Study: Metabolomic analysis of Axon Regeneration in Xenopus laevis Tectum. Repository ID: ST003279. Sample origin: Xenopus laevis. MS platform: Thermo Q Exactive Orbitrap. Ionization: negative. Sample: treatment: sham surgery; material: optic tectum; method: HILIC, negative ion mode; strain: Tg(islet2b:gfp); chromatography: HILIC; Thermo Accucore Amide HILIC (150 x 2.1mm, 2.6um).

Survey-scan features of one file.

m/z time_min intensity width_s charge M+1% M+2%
197.808 5.05 4.7e7 4 1 2 48
195.811 5.05 4.0e7 4 1 2 -
160.842 5.05 3.2e7 4 1 3 93
132.867 5.05 1.2e7 4 - - -
134.865 5.05 1.0e7 4 - - -
164.836 5.05 9.1e6 4 1 2 10
208.065 5.05 7.9e6 4 1 11 32
112.985 5.05 5.6e6 5 - - -
201.802 5.05 4.8e6 4 1 2 9
205.840 5.05 4.2e6 4 - - -
207.837 5.05 4.1e6 4 - - -
136.862 5.05 3.1e6 4 - - -
193.815 5.05 2.1e6 4 - - -
158.846 5.05 2.0e6 4 - - -
105.018 5.05 1.4e6 4 - - -
221.853 5.05 1.4e6 4 - - -
219.856 5.05 1.4e6 4 - - -
170.870 5.05 1.3e6 4 - - -
209.834 5.05 1.3e6 4 - - -
82.971 5.05 1.0e6 4 - - -
186.103 5.05 1.0e6 4 1 14 -
172.868 5.05 9.0e5 4 - - -
214.135 5.05 8.8e5 4 1 15 -
200.119 5.05 8.2e5 4 - - -
123.901 5.05 8.1e5 4 - - -
256.050 5.05 7.9e5 4 - - -
82.953 5.05 7.5e5 4 - - -
136.861 5.05 6.5e5 4 - - -
138.859 5.05 5.9e5 3 - - -
173.085 5.05 5.0e5 4 - - -
187.861 5.05 4.5e5 4 - - -
235.084 5.05 4.0e5 4 1 10 -
223.850 5.05 4.0e5 5 - - -
125.899 5.05 3.6e5 5 - - -
259.817 5.05 3.4e5 7 - - -
177.844 5.05 3.1e5 6 - - -
189.858 5.05 2.8e5 4 - - -
179.842 5.05 2.8e5 5 - - -
125.898 5.05 2.7e5 4 - - -
258.047 5.05 2.7e5 4 - - -
